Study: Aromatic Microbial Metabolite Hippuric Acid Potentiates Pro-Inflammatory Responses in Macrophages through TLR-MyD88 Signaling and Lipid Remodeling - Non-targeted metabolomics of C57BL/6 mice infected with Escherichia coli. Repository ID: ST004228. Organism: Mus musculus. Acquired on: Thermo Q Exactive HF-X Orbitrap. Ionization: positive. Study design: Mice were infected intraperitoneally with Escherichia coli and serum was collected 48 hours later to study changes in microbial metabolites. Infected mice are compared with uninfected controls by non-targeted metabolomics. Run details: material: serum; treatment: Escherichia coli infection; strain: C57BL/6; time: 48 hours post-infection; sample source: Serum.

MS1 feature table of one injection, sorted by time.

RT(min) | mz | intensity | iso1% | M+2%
7.85 | 147.115 | 4.9e5 | - | -
7.85 | 260.059 | 4.0e5 | - | -
7.85 | 107.049 | 3.7e5 | - | -
7.85 | 283.176 | 3.2e5 | - | -
7.85 | 182.101 | 3.1e5 | - | -
7.87 | 101.060 | 1.2e6 | - | -
7.87 | 128.071 | 6.8e5 | - | -
7.87 | 109.065 | 4.7e5 | - | -
7.87 | 103.055 | 3.6e5 | - | -
7.87 | 144.097 | 3.3e5 | - | -
7.87 | 344.229 | 2.8e5 | - | -
7.87 | 219.175 | 2.8e5 | - | -
7.89 | 174.085 | 5.8e6 | - | -
7.89 | 119.050 | 5.1e6 | 7 | -
7.89 | 147.044 | 4.2e6 | 9 | -
7.89 | 91.055 | 4.1e6 | - | -
7.89 | 191.105 | 2.4e6 | - | -
7.89 | 130.068 | 2.4e6 | - | -
7.89 | 212.100 | 1.9e6 | - | -
7.89 | 160.137 | 1.9e6 | - | -
7.89 | 127.076 | 1.4e6 | - | -
7.89 | 90.092 | 1.4e6 | - | -
7.89 | 156.075 | 9.8e5 | - | -
7.89 | 87.044 | 8.8e5 | - | -
7.89 | 162.077 | 8.5e5 | - | -
7.89 | 215.095 | 6.7e5 | - | -
7.89 | 98.078 | 6.2e5 | - | -
7.89 | 183.079 | 6.0e5 | - | -
7.89 | 137.060 | 5.6e5 | - | -
7.89 | 260.075 | 5.2e5 | - | -
7.89 | 238.093 | 4.6e5 | - | -
7.89 | 161.140 | 4.5e5 | - | -
7.89 | 168.069 | 3.9e5 | - | -
7.89 | 101.070 | 3.8e5 | - | -
7.89 | 133.086 | 3.7e5 | - | -
7.89 | 229.144 | 3.0e5 | - | -
7.91 | 88.076 | 4.8e6 | - | -
7.91 | 344.092 | 2.1e6 | 13 | -
7.91 | 95.049 | 1.7e6 | - | -
7.91 | 220.082 | 1.2e6 | - | -
7.91 | 146.122 | 9.6e5 | - | -
7.91 | 154.050 | 4.4e5 | - | -
7.91 | 155.071 | 3.7e5 | - | -
7.91 | 220.118 | 3.4e5 | - | -
7.91 | 180.160 | 2.8e5 | - | -
7.93 | 114.092 | 5.9e6 | - | -
7.93 | 59.061 | 3.1e6 | - | -
7.93 | 148.097 | 2.4e6 | - | -
7.93 | 86.060 | 2.0e6 | - | -
7.93 | 256.082 | 9.2e5 | - | -
7.93 | 340.126 | 4.4e5 | - | -
7.93 | 142.050 | 4.1e5 | - | -
7.93 | 104.068 | 3.9e5 | - | -
7.93 | 146.132 | 3.4e5 | - | -
7.93 | 183.102 | 3.0e5 | - | -
7.94 | 166.054 | 3.4e6 | 8 | -
7.94 | 274.111 | 9.5e5 | - | -
7.94 | 134.082 | 6.6e5 | - | -
7.94 | 124.040 | 6.3e5 | - | -
7.94 | 288.102 | 4.3e5 | - | -
7.94 | 111.067 | 3.3e5 | - | -
7.96 | 194.118 | 2.0e6 | - | -
7.96 | 357.214 | 1.6e6 | - | -
7.96 | 172.068 | 1.6e6 | - | -
7.96 | 382.107 | 6.7e5 | - | -
7.96 | 339.078 | 5.3e5 | - | -
7.96 | 116.046 | 4.0e5 | - | -
7.96 | 65.531 | 3.0e5 | - | -
7.98 | 181.034 | 6.0e6 | - | -
7.98 | 114.092 | 6.0e6 | - | -
7.98 | 159.052 | 3.9e6 | - | -
7.98 | 173.081 | 1.0e6 | - | -
7.98 | 176.972 | 8.3e5 | - | -
7.98 | 212.071 | 4.8e5 | - | -
7.98 | 192.087 | 4.7e5 | - | -
7.98 | 174.113 | 2.9e5 | - | -
7.98 | 209.191 | 2.7e5 | - | -
8.00 | 361.172 | 5.0e5 | - | -
8.02 | 219.048 | 1.2e6 | - | -
8.02 | 144.983 | 1.1e6 | - | -
8.02 | 400.999 | 5.6e5 | - | -
8.02 | 146.981 | 5.5e5 | - | -
8.02 | 323.022 | 4.8e5 | - | -
8.02 | 214.102 | 3.8e5 | - | -
8.02 | 262.116 | 3.3e5 | - | -
8.02 | 392.121 | 3.1e5 | - | -
8.02 | 358.217 | 2.7e5 | - | -
8.04 | 127.051 | 2.4e6 | - | -
8.04 | 129.066 | 1.8e6 | - | -
8.04 | 212.090 | 1.7e6 | - | -
8.04 | 172.117 | 1.0e6 | - | -
8.04 | 282.120 | 1.0e6 | 16 | -
8.04 | 362.139 | 6.2e5 | - | -
8.04 | 81.045 | 6.1e5 | - | -
8.04 | 387.020 | 3.4e5 | - | -
8.04 | 129.055 | 3.3e5 | - | -
8.04 | 212.114 | 2.7e5 | - | -
8.06 | 234.078 | 5.9e6 | - | -
8.06 | 205.069 | 2.6e6 | 8 | -
8.06 | 212.090 | 1.5e6 | - | -
